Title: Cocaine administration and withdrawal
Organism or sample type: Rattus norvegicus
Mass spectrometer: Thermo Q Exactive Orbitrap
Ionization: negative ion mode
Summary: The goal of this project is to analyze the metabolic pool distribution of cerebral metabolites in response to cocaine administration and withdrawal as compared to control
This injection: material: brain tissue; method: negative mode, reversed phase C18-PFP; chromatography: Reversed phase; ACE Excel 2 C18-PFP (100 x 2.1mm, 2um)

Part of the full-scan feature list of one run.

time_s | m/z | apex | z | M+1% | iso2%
189 | 627.8 | 2.4e4 | - | - | -
189 | 629.9 | 1.9e4 | - | - | -
189 | 756.0 | 1.6e4 | 1 | 61 | 29
189 | 630.8 | 1.4e4 | 1 | 42 | -
189 | 750.0 | 1.1e4 | 1 | 53 | -
189 | 780.6 | 7.2e3 | - | - | -
189 | 891.4 | 7.1e3 | 1 | 46 | -
189 | 527.1 | 6.9e3 | - | - | -
189 | 789.0 | 6.9e3 | - | - | -
189 | 787.3 | 6.5e3 | 1 | 42 | -
189 | 473.1 | 6.1e3 | - | - | -
189 | 775.8 | 2.9e4 | 1 | 37 | 28
189 | 752.0 | 2.5e4 | 1 | 54 | -
189 | 795.0 | 1.4e4 | 1 | 60 | -
189 | 793.9 | 1.2e4 | - | - | -
189 | 791.8 | 1.1e4 | - | - | -
189 | 787.6 | 9.6e3 | - | - | -
189 | 703.0 | 6.6e3 | - | - | -
189 | 976.5 | 5.6e3 | - | - | -
189 | 792.9 | 1.5e4 | - | - | -
189 | 994.8 | 1.2e4 | 1 | 68 | -
189 | 960.3 | 6.5e3 | - | - | -
189 | 526.3 | 5.8e3 | - | - | -
189 | 769.9 | 5.6e3 | - | - | -
190 | 326.0 | 1.1e4 | - | - | -
190 | 388.1 | 6.4e3 | - | - | -
190 | 458.2 | 6.6e3 | 1 | 41 | 19
191 | 605.1 | 1.3e4 | 1 | 43 | -
192 | 431.2 | 9.2e3 | 1 | 31 | -
192 | 879.9 | 7.4e3 | - | - | -
192 | 223.1 | 6.6e3 | - | - | -
193 | 740.0 | 8.1e3 | - | - | -
194 | 826.5 | 6.1e3 | - | - | -
194 | 974.3 | 5.7e3 | - | - | -
194 | 158.1 | 1.0e4 | - | - | -
194 | 488.2 | 9.1e3 | 1 | 36 | -
194 | 285.2 | 8.1e3 | - | - | -
194 | 756.6 | 5.5e3 | 1 | 65 | -
195 | 391.2 | 7.4e3 | - | - | -
195 | 965.3 | 6.9e3 | - | - | -
196 | 320.0 | 9.0e3 | - | - | -
196 | 403.3 | 5.6e3 | 1 | 39 | -
196 | 801.2 | 1.7e4 | 1 | 18 | -
196 | 999.2 | 6.2e3 | - | - | -
197 | 854.8 | 6.6e3 | - | - | -
197 | 802.1 | 5.7e3 | - | - | -
197 | 961.6 | 9.7e3 | - | - | -
197 | 390.3 | 8.2e3 | - | - | -
198 | 944.8 | 5.7e3 | - | - | -
198 | 197.0 | 1.2e4 | - | - | -
198 | 943.3 | 9.2e3 | 1 | 50 | -
198 | 322.2 | 8.0e3 | - | - | -
198 | 341.2 | 7.6e3 | - | - | -
198 | 873.6 | 5.7e3 | - | - | -
198 | 897.0 | 5.4e3 | 1 | 68 | -
199 | 982.5 | 5.4e3 | - | - | -
199 | 333.1 | 8.5e3 | 1 | 30 | -
199 | 787.3 | 8.1e3 | - | - | -
199 | 986.6 | 5.8e3 | - | - | -
200 | 476.2 | 1.6e4 | 1 | 30 | 15
200 | 243.1 | 1.0e4 | - | - | -
200 | 240.1 | 7.2e3 | - | - | -
202 | 868.4 | 8.0e3 | - | - | -
202 | 405.3 | 7.3e3 | 1 | 36 | -
202 | 995.6 | 6.8e3 | - | - | -
202 | 350.2 | 3.4e4 | 1 | 20 | 7
202 | 304.2 | 1.8e4 | 1 | 14 | -
202 | 552.9 | 8.0e3 | - | - | -
202 | 372.3 | 7.9e3 | - | - | -
202 | 359.3 | 6.7e3 | - | - | -
202 | 896.4 | 6.7e3 | - | - | -
203 | 796.8 | 1.4e4 | - | - | -
203 | 597.3 | 6.6e3 | - | - | -
204 | 431.2 | 1.5e4 | 1 | 40 | -
204 | 292.2 | 1.2e4 | 1 | 26 | -
204 | 633.4 | 8.7e3 | - | - | -
204 | 946.2 | 7.7e3 | - | - | -
204 | 190.1 | 1.6e4 | 1 | 12 | -
204 | 322.2 | 1.4e4 | - | - | -
204 | 460.2 | 1.3e4 | 1 | 33 | -
204 | 966.1 | 8.8e3 | - | - | -
205 | 935.3 | 2.6e4 | 1 | 37 | 10
205 | 605.1 | 2.1e4 | 1 | 31 | -
205 | 255.3 | 1.6e4 | 1 | 29 | -
205 | 488.2 | 8.5e3 | 1 | 29 | -
205 | 931.2 | 7.0e3 | - | - | -
205 | 228.5 | 6.2e3 | - | - | -
205 | 931.9 | 7.9e3 | - | - | -
206 | 787.7 | 5.4e3 | - | - | -
206 | 281.2 | 1.7e4 | 1 | 20 | -
206 | 324.3 | 1.4e4 | 1 | 24 | -
206 | 773.9 | 9.4e3 | - | - | -
206 | 752.6 | 9.0e3 | - | - | -
207 | 867.2 | 9.5e3 | - | - | -
207 | 828.8 | 7.7e3 | - | - | -
207 | 752.3 | 7.3e3 | - | - | -
207 | 978.7 | 1.3e4 | - | - | -
207 | 634.6 | 1.2e4 | 1 | 31 | -
207 | 809.4 | 9.7e3 | - | - | -
207 | 993.7 | 9.2e3 | - | - | -
207 | 810.1 | 8.8e3 | - | - | -
207 | 989.6 | 8.2e3 | 1 | 59 | -
207 | 939.7 | 7.3e3 | - | - | -
207 | 907.2 | 6.7e3 | - | - | -
207 | 840.4 | 6.6e3 | - | - | -
208 | 936.6 | 2.4e4 | - | - | -
208 | 824.8 | 2.0e4 | - | - | -
208 | 866.7 | 1.6e4 | - | - | -
208 | 948.0 | 1.4e4 | 1 | 31 | 25
208 | 861.5 | 1.3e4 | 1 | 52 | -
208 | 925.8 | 1.2e4 | - | - | -
208 | 659.7 | 1.0e4 | 1 | 21 | -
208 | 906.6 | 9.8e3 | - | - | -
208 | 381.3 | 9.8e3 | 1 | 37 | -
208 | 994.4 | 9.4e3 | 1 | 77 | -
208 | 774.3 | 7.8e3 | - | - | -
208 | 908.2 | 6.7e3 | - | - | -
208 | 872.5 | 6.1e3 | 1 | 61 | -
208 | 947.3 | 6.0e3 | - | - | -
209 | 792.0 | 1.0e4 | 1 | 52 | -
209 | 938.7 | 9.7e3 | 1 | 31 | -
209 | 386.4 | 9.2e3 | - | - | -
209 | 477.3 | 5.7e3 | - | - | -
210 | 798.9 | 1.4e4 | - | - | -
210 | 323.2 | 7.0e3 | - | - | -
210 | 680.2 | 6.5e3 | - | - | -
210 | 334.3 | 5.8e3 | - | - | -
211 | 195.1 | 1.0e4 | 1 | 15 | -
211 | 964.8 | 7.6e3 | 1 | 42 | -
211 | 778.0 | 7.0e3 | - | - | -
211 | 578.4 | 7.6e3 | - | - | -
211 | 238.9 | 7.4e3 | - | - | -
211 | 801.5 | 6.4e3 | 1 | 60 | -
212 | 723.3 | 2.6e4 | - | - | -
212 | 679.6 | 2.5e4 | - | - | -
212 | 774.0 | 3.0e4 | 1 | 19 | -
212 | 850.0 | 2.2e4 | 1 | 20 | -
212 | 708.6 | 2.1e4 | - | - | -
212 | 849.2 | 1.6e4 | - | - | -
212 | 873.0 | 1.2e4 | - | - | -
212 | 619.0 | 1.1e4 | - | - | -
212 | 207.1 | 1.1e4 | - | - | -
212 | 415.3 | 1.0e4 | 1 | 32 | -
212 | 738.9 | 5.6e3 | 1 | 54 | -
213 | 377.1 | 6.6e3 | 1 | 34 | -
213 | 431.3 | 6.1e3 | - | - | -
213 | 900.8 | 1.0e4 | 1 | 36 | -
213 | 360.1 | 7.2e3 | 1 | 22 | -
215 | 748.1 | 3.1e4 | 1 | 20 | -
215 | 598.3 | 8.5e3 | 1 | 57 | -
215 | 755.7 | 8.0e3 | - | - | -
215 | 997.4 | 1.3e4 | - | - | -
215 | 375.1 | 1.0e4 | 1 | 32 | -
215 | 892.3 | 8.7e3 | 1 | 40 | -
215 | 903.0 | 6.6e3 | - | - | -
216 | 638.9 | 2.6e4 | 1 | 11 | -
216 | 892.8 | 7.2e3 | - | - | -
217 | 909.2 | 8.4e3 | 1 | 61 | -
217 | 527.1 | 2.4e4 | 1 | 32 | 10
217 | 487.3 | 1.7e4 | 1 | 34 | -
217 | 512.4 | 1.3e4 | - | - | -
217 | 457.3 | 9.9e3 | 1 | 38 | -
217 | 473.5 | 9.5e3 | 1 | 29 | -
217 | 489.5 | 8.0e3 | 1 | 47 | -
217 | 865.0 | 7.8e3 | - | - | -
217 | 535.1 | 6.2e3 | - | - | -
218 | 865.3 | 8.8e3 | - | - | -
218 | 885.7 | 8.8e3 | 1 | 36 | 22
218 | 794.6 | 9.3e3 | - | - | -
218 | 816.6 | 8.5e3 | 1 | 36 | -
219 | 428.3 | 6.2e3 | - | - | -
219 | 815.7 | 5.6e3 | - | - | -
219 | 805.8 | 5.4e3 | - | - | -
220 | 336.2 | 9.8e3 | - | - | -
220 | 321.2 | 5.4e3 | 1 | 25 | -
220 | 857.1 | 2.1e4 | - | - | -
220 | 410.3 | 2.1e4 | 1 | 39 | -
220 | 915.6 | 1.4e4 | 1 | 46 | -
220 | 271.0 | 1.2e4 | 1 | 29 | -
220 | 984.8 | 1.1e4 | 1 | 33 | 27
220 | 828.4 | 8.4e3 | - | - | -
220 | 243.2 | 6.7e3 | 1 | 24 | -
221 | 856.7 | 2.1e4 | 1 | 46 | -
221 | 903.5 | 1.6e4 | 1 | 48 | 20
221 | 898.6 | 7.8e3 | - | - | -
221 | 221.1 | 6.2e3 | - | - | -
221 | 899.2 | 8.5e3 | - | - | -
221 | 669.2 | 7.9e3 | 1 | 48 | -
221 | 309.1 | 6.0e3 | - | - | -
222 | 408.3 | 8.3e3 | - | - | -
222 | 956.0 | 6.0e3 | - | - | -
222 | 197.1 | 1.2e4 | - | - | -
222 | 945.6 | 6.4e3 | 1 | 32 | -
223 | 143.1 | 1.8e4 | - | - | -
223 | 405.2 | 1.5e4 | 1 | 30 | -
223 | 726.7 | 1.0e4 | 1 | 21 | -
223 | 853.2 | 1.8e4 | 1 | 14 | -
224 | 705.2 | 7.6e3 | 1 | 27 | -
224 | 358.1 | 6.4e3 | - | - | -
224 | 682.2 | 6.3e3 | - | - | -
224 | 777.4 | 7.8e3 | 1 | 49 | -
224 | 879.3 | 6.6e3 | 1 | 42 | -
225 | 879.0 | 6.0e3 | 1 | 47 | -
225 | 997.9 | 2.6e4 | 1 | 32 | -
225 | 806.0 | 9.1e3 | 1 | 39 | -
225 | 283.2 | 7.6e3 | 1 | 32 | -
225 | 721.0 | 6.5e3 | - | - | -
225 | 128.2 | 5.9e3 | - | - | -
226 | 905.3 | 1.2e4 | 1 | 38 | 27
226 | 751.6 | 1.0e4 | - | - | -
227 | 241.1 | 2.1e4 | 1 | 17 | -
227 | 802.2 | 2.7e4 | 1 | 11 | 8
227 | 974.3 | 1.2e4 | - | - | -
227 | 831.5 | 1.2e4 | - | - | -
227 | 641.8 | 1.2e4 | - | - | -
228 | 830.9 | 2.3e4 | - | - | -
228 | 974.7 | 7.4e3 | - | - | -
228 | 198.2 | 7.0e3 | - | - | -
228 | 397.3 | 5.7e3 | - | - | -
228 | 984.8 | 6.0e3 | 1 | 93 | -
229 | 780.0 | 1.0e4 | 1 | 22 | -
229 | 820.1 | 9.9e3 | - | - | -
229 | 969.3 | 9.9e3 | 1 | 52 | -
229 | 615.0 | 3.5e4 | - | - | -
229 | 820.4 | 1.2e4 | - | - | -
229 | 789.4 | 6.1e3 | 1 | 42 | -
230 | 228.2 | 5.7e3 | - | - | -
230 | 657.7 | 6.8e3 | - | - | -
231 | 698.2 | 8.1e3 | - | - | -
231 | 657.3 | 5.8e3 | - | - | -
231 | 281.2 | 1.8e4 | 1 | 18 | -
231 | 601.4 | 1.1e4 | 1 | 45 | 15
231 | 532.4 | 8.7e3 | - | - | -
231 | 558.5 | 5.8e3 | - | - | -
232 | 988.2 | 1.7e4 | 1 | 31 | -
232 | 708.2 | 1.2e4 | - | - | -
232 | 944.5 | 1.2e4 | - | - | -
232 | 998.8 | 9.8e3 | 1 | 97 | -
232 | 494.2 | 8.6e3 | 1 | 51 | -
232 | 987.6 | 2.4e4 | - | - | -
232 | 749.3 | 1.9e4 | - | - | -
232 | 364.2 | 1.8e4 | 1 | 27 | -
232 | 599.1 | 1.0e4 | - | - | -
232 | 860.3 | 8.0e3 | - | - | -
232 | 249.1 | 7.9e3 | - | - | -
233 | 767.6 | 1.9e4 | - | - | -
233 | 749.0 | 1.1e4 | - | - | -
233 | 762.6 | 1.0e4 | - | - | -
233 | 744.8 | 8.1e3 | - | - | -
233 | 570.3 | 7.5e3 | - | - | -
233 | 317.0 | 6.9e3 | - | - | -
233 | 346.2 | 1.5e4 | 1 | 23 | -
233 | 650.7 | 1.4e4 | 1 | 16 | -
233 | 813.1 | 1.1e4 | - | - | -
233 | 363.2 | 9.7e3 | - | - | -
233 | 477.3 | 3.3e4 | 1 | 27 | 14
233 | 808.6 | 9.5e3 | 1 | 52 | -
233 | 795.5 | 7.7e3 | - | - | -
233 | 499.3 | 7.3e3 | 1 | 49 | -
233 | 430.3 | 7.1e3 | - | - | -
234 | 813.5 | 1.3e4 | - | - | -
234 | 650.4 | 7.8e3 | - | - | -
234 | 411.2 | 1.1e4 | 1 | 33 | -
234 | 885.2 | 1.1e4 | 1 | 35 | -
234 | 597.7 | 8.1e3 | - | - | -
235 | 250.7 | 1.7e4 | - | - | -
235 | 269.1 | 3.6e4 | 1 | 17 | -
235 | 373.3 | 1.0e4 | - | - | -
235 | 885.5 | 8.0e3 | - | - | -
235 | 309.1 | 7.1e3 | - | - | -
236 | 853.1 | 7.7e3 | - | - | -
236 | 228.2 | 6.2e3 | - | - | -
236 | 692.5 | 5.8e3 | - | - | -
236 | 150.0 | 5.8e3 | - | - | -
237 | 852.6 | 1.6e4 | - | - | -
237 | 436.3 | 5.6e3 | - | - | -
237 | 992.3 | 5.5e3 | 1 | 46 | -
237 | 980.6 | 2.2e4 | 1 | 38 | -
237 | 680.0 | 2.0e4 | - | - | -
237 | 907.1 | 1.4e4 | - | - | -
237 | 584.6 | 8.7e3 | - | - | -
237 | 543.9 | 8.2e3 | - | - | -
238 | 787.3 | 1.7e4 | - | - | -
238 | 265.1 | 1.6e4 | 1 | 24 | -
238 | 834.3 | 1.3e4 | - | - | -
238 | 629.7 | 1.2e4 | - | - | -
238 | 670.0 | 9.8e3 | - | - | -
238 | 670.5 | 2.5e4 | - | - | -
238 | 730.9 | 2.2e4 | - | - | -
238 | 981.1 | 2.1e4 | - | - | -
238 | 974.8 | 1.4e4 | - | - | -
239 | 242.2 | 1.6e4 | - | - | -
239 | 838.1 | 1.4e4 | - | - | -
239 | 834.8 | 1.1e4 | - | - | -
239 | 274.2 | 1.7e4 | 1 | 27 | -
240 | 250.9 | 6.0e3 | - | - | -
240 | 444.3 | 1.2e4 | 1 | 39 | -
240 | 298.2 | 9.7e3 | - | - | -
241 | 850.2 | 9.5e3 | 1 | 38 | -
241 | 834.0 | 8.7e3 | - | - | -
241 | 862.7 | 8.5e3 | - | - | -
241 | 350.3 | 6.4e3 | - | - | -
241 | 414.3 | 5.4e3 | - | - | -
242 | 392.3 | 3.3e4 | 1 | 23 | 7
242 | 167.0 | 6.9e3 | - | - | -
242 | 883.5 | 2.3e4 | 1 | 49 | 25
242 | 930.5 | 1.8e4 | 1 | 30 | -
242 | 766.2 | 1.3e4 | - | - | -
242 | 697.7 | 8.8e3 | - | - | -
242 | 791.4 | 8.7e3 | - | - | -
242 | 574.4 | 7.6e3 | - | - | -
242 | 806.6 | 5.7e3 | - | - | -
243 | 781.1 | 1.3e4 | 1 | 23 | 13
243 | 442.3 | 1.0e4 | 1 | 43 | -
244 | 332.1 | 3.1e4 | 1 | 24 | 14
244 | 845.5 | 1.4e4 | - | - | -
244 | 794.4 | 6.7e3 | - | - | -
244 | 795.1 | 6.5e3 | 1 | 33 | -
244 | 940.7 | 5.8e3 | 1 | 68 | -
244 | 676.2 | 5.4e3 | - | - | -
245 | 253.1 | 1.1e4 | - | - | -
245 | 377.2 | 9.4e3 | - | - | -
245 | 204.1 | 8.6e3 | - | - | -
245 | 155.2 | 1.8e4 | - | - | -
245 | 228.7 | 8.7e3 | - | - | -
245 | 410.3 | 7.4e3 | - | - | -
245 | 413.3 | 5.4e3 | - | - | -
246 | 135.0 | 7.1e3 | - | - | -
246 | 313.2 | 5.6e3 | - | - | -
246 | 614.8 | 1.3e4 | - | - | -
246 | 321.2 | 1.3e4 | 1 | 21 | -
246 | 271.1 | 1.0e4 | - | - | -
246 | 984.2 | 7.9e3 | - | - | -
246 | 985.9 | 7.2e3 | - | - | -
246 | 637.2 | 5.4e3 | - | - | -
247 | 531.3 | 3.2e4 | 1 | 36 | 11
247 | 401.3 | 1.5e4 | 1 | 29 | -
247 | 592.9 | 9.0e3 | - | - | -
247 | 984.8 | 6.6e3 | - | - | -
247 | 458.3 | 6.5e3 | - | - | -
247 | 444.3 | 3.4e4 | 1 | 47 | -
247 | 355.2 | 2.0e4 | - | - | -
247 | 773.4 | 6.7e3 | - | - | -
247 | 200.3 | 6.2e3 | - | - | -
248 | 274.1 | 3.1e4 | 1 | 16 | -
248 | 838.4 | 1.9e4 | 1 | 42 | -
248 | 141.0 | 1.7e4 | - | - | -
248 | 930.3 | 1.0e4 | - | - | -
248 | 907.1 | 8.2e3 | - | - | -
248 | 793.2 | 7.1e3 | 1 | 49 | -
248 | 819.4 | 6.6e3 | - | - | -
248 | 879.8 | 6.6e3 | - | - | -
248 | 906.5 | 2.0e4 | - | - | -
248 | 296.6 | 1.9e4 | - | - | -
248 | 838.8 | 1.6e4 | - | - | -
248 | 442.4 | 1.2e4 | 1 | 41 | -
248 | 629.1 | 1.2e4 | - | - | -
248 | 297.4 | 1.0e4 | 1 | 24 | -
248 | 305.3 | 9.6e3 | 1 | 21 | -
248 | 700.8 | 5.9e3 | - | - | -
248 | 682.0 | 5.8e3 | - | - | -
249 | 294.2 | 1.1e4 | - | - | -
249 | 870.0 | 1.1e4 | 1 | 27 | -
249 | 679.7 | 9.1e3 | - | - | -
249 | 197.1 | 8.3e3 | - | - | -
249 | 417.2 | 6.5e3 | 1 | 45 | -
250 | 410.3 | 2.0e4 | 1 | 39 | -
250 | 495.3 | 7.3e3 | - | - | -
250 | 549.6 | 6.1e3 | 1 | 41 | -
250 | 127.0 | 6.0e3 | - | - | -
251 | 466.3 | 1.7e4 | 1 | 32 | -
251 | 250.5 | 1.4e4 | - | - | -
251 | 528.4 | 5.9e3 | - | - | -
251 | 243.1 | 5.4e3 | - | - | -
251 | 502.3 | 9.7e3 | 1 | 47 | -
251 | 589.2 | 6.0e3 | - | - | -
251 | 314.3 | 5.7e3 | - | - | -
251 | 791.3 | 1.8e4 | 1 | 36 | -
251 | 792.0 | 1.0e4 | - | - | -
252 | 471.4 | 2.4e4 | 1 | 27 | -
252 | 257.2 | 7.1e3 | 1 | 19 | -
252 | 235.3 | 6.1e3 | - | - | -
253 | 385.1 | 2.3e4 | 1 | 22 | 14
253 | 493.4 | 6.1e3 | - | - | -
253 | 468.3 | 7.0e3 | - | - | -
254 | 871.7 | 2.1e4 | 1 | 67 | -
254 | 495.3 | 1.1e4 | 1 | 31 | 26
254 | 307.3 | 8.7e3 | 1 | 25 | -
254 | 653.5 | 8.5e3 | 1 | 35 | -
254 | 414.4 | 2.6e4 | 1 | 33 | 17
254 | 436.4 | 7.2e3 | - | - | -
256 | 602.8 | 1.5e4 | - | - | -
256 | 413.3 | 7.9e3 | - | - | -
256 | 215.1 | 6.3e3 | - | - | -
257 | 281.2 | 2.6e4 | 1 | 17 | -
257 | 431.3 | 1.2e4 | 1 | 32 | -
257 | 365.1 | 5.5e3 | - | - | -
258 | 434.1 | 1.1e4 | - | - | -
258 | 456.3 | 5.5e3 | - | - | -
259 | 471.3 | 1.0e4 | - | - | -
